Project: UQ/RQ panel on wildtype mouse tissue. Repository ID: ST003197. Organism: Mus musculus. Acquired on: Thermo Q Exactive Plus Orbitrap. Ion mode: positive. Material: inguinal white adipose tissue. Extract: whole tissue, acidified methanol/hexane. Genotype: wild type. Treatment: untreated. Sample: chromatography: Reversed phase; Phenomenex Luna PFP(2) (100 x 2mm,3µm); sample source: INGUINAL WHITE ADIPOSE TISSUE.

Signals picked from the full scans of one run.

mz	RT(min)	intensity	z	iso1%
865.696	6.71	1.1e5	-	-
666.642	6.71	8.2e4	-	-
696.652	6.72	1.9e5	1	50
924.771	6.72	5.5e4	-	-
940.741	6.72	5.1e4	-	-
863.657	6.72	4.9e4	-	-
905.765	6.78	6.1e5	1	61
947.746	6.78	7.4e4	1	60
921.734	6.79	7.3e5	1	65
907.746	6.79	8.8e4	-	-
900.805	6.80	4.2e5	1	63
601.523	6.83	1.7e5	1	44
895.719	6.84	1.2e6	1	59
879.751	6.84	7.4e5	1	60
874.788	6.84	5.6e5	1	59
923.743	6.84	2.3e5	1	37
947.739	6.85	7.0e4	-	-
832.242	6.86	4.0e5	1	81
835.241	6.86	1.5e5	1	48
907.693	6.86	1.2e5	-	-
853.731	6.92	3.6e5	1	59
848.773	6.92	2.1e5	1	57
914.729	6.92	6.4e4	-	-
869.706	6.93	4.1e5	1	57
871.716	6.96	1.2e5	-	-
843.700	6.96	7.9e4	1	60
827.727	6.96	6.4e4	1	56
925.696	6.97	5.3e4	-	-
881.680	7.05	8.9e4	-	-
887.693	7.05	5.7e4	-	-
841.697	7.06	5.2e4	-	-
883.685	7.17	1.9e5	1	64
907.675	7.17	1.7e5	1	61
881.655	7.17	9.4e4	-	-
685.434	7.17	7.2e4	-	-
905.675	7.17	6.7e4	-	-
888.815	7.17	5.6e4	1	31
882.662	7.23	5.9e4	-	-
886.703	7.24	6.3e4	-	-
925.693	7.24	5.2e4	1	69
857.678	7.24	5.0e4	1	68
841.712	7.25	5.1e4	1	56
907.686	7.30	1.2e5	-	-
949.766	7.38	1.0e5	1	60
678.475	7.38	7.1e4	1	60
933.703	7.39	7.6e4	-	-
923.751	7.40	5.2e5	1	56
907.793	7.40	3.4e5	1	68
902.824	7.40	2.2e5	1	57
904.846	7.40	5.2e4	-	-
603.534	7.41	1.5e5	1	40
883.692	7.41	9.2e4	-	-
906.657	7.42	5.0e4	-	-
897.735	7.46	4.6e5	1	61
876.806	7.46	2.2e5	1	64
881.771	7.48	4.3e5	1	60
905.656	7.51	7.4e4	-	-
871.723	7.55	1.5e5	-	-
855.755	7.58	1.4e5	1	58
850.795	7.58	5.9e4	-	-
872.728	7.59	8.8e4	1	46
908.693	7.62	7.5e4	-	-
914.725	7.62	5.7e4	-	-
905.653	7.69	7.9e4	-	-
872.741	7.69	5.5e4	-	-
881.663	7.70	5.9e4	-	-
934.702	7.78	7.7e4	-	-
887.691	7.78	5.6e4	-	-
881.675	7.79	7.9e4	1	59
701.411	7.80	5.5e4	-	-
615.586	8.03	5.4e4	-	-
701.412	8.08	6.5e4	-	-
925.718	8.08	6.1e4	-	-
909.263	8.13	8.4e4	-	-
907.263	8.13	1.5e5	-	-
883.676	8.14	1.4e5	-	-
841.695	8.14	5.1e4	-	-
906.261	8.17	1.8e5	-	-
908.261	8.17	1.4e5	-	-
925.752	8.17	7.8e4	-	-
680.481	8.25	8.2e4	-	-
908.683	8.27	1.1e5	-	-
910.709	8.27	1.0e5	-	-
923.750	8.27	8.2e4	-	-
926.772	8.27	7.4e4	-	-
909.704	8.28	1.7e5	-	-
925.770	8.28	1.3e5	-	-
679.481	8.29	5.0e4	-	-
910.711	8.34	9.8e4	-	-
923.763	8.34	8.4e4	-	-
884.694	8.39	5.0e4	-	-
899.756	8.44	6.3e4	-	-
879.651	8.44	5.1e4	-	-
925.752	8.44	5.6e4	1	60
865.686	8.47	1.1e5	-	-
923.748	8.47	7.9e4	-	-
887.690	8.47	6.1e4	-	-
615.586	8.47	5.3e4	-	-
925.727	8.47	5.3e4	-	-
914.724	8.49	6.1e4	-	-
925.747	8.49	5.4e4	-	-
906.661	8.50	5.7e4	-	-
941.725	8.57	5.5e4	-	-
925.717	8.57	5.4e4	1	62
923.759	8.71	9.4e4	-	-
923.746	8.72	7.0e4	-	-
615.573	8.74	5.3e4	-	-
925.704	8.77	4.9e4	-	-
615.573	8.79	5.7e4	-	-
925.691	8.81	5.5e4	1	70
615.572	8.81	5.2e4	-	-
615.585	8.83	4.9e4	-	-
898.759	8.91	6.9e4	-	-
615.585	8.92	5.6e4	-	-
909.695	8.95	2.5e5	1	57
883.678	8.95	1.4e5	-	-
882.662	8.95	6.4e4	-	-
701.412	8.95	5.3e4	-	-
925.693	8.95	5.0e4	-	-
927.700	8.95	5.1e4	-	-
932.683	8.95	4.9e4	-	-
615.585	8.98	5.4e4	-	-
907.678	9.01	1.9e5	-	-
884.684	9.02	8.3e4	-	-
925.698	9.02	5.3e4	-	-
871.738	9.03	5.0e4	-	-
923.758	9.03	9.5e4	-	-
615.573	9.09	5.5e4	-	-
615.586	9.09	5.1e4	-	-
925.704	9.13	5.3e4	-	-
615.573	9.14	5.6e4	-	-
615.586	9.16	5.4e4	-	-
615.573	9.24	5.9e4	-	-
615.585	9.24	5.1e4	-	-
925.694	9.24	5.0e4	-	-
898.753	9.36	5.4e4	-	-
615.586	9.37	5.3e4	-	-
914.723	9.38	5.9e4	-	-
925.698	9.38	5.6e4	-	-
898.759	9.39	6.9e4	-	-
615.572	9.39	5.5e4	-	-
615.585	9.45	5.2e4	-	-
615.573	9.48	5.4e4	-	-
925.698	9.51	5.4e4	-	-
615.586	9.51	5.2e4	-	-
615.573	9.53	5.6e4	-	-
923.760	9.59	9.7e4	1	48
889.679	9.59	9.0e4	-	-
905.656	9.59	9.0e4	-	-
615.586	9.59	5.6e4	-	-
933.697	9.59	1.4e5	-	-
881.657	9.59	1.1e5	-	-
931.681	9.59	8.8e4	-	-
863.661	9.59	5.3e4	-	-
925.697	9.59	4.9e4	-	-
615.574	9.69	6.8e4	-	-
632.775	9.72	5.1e4	1	56
601.523	9.74	7.9e4	1	41
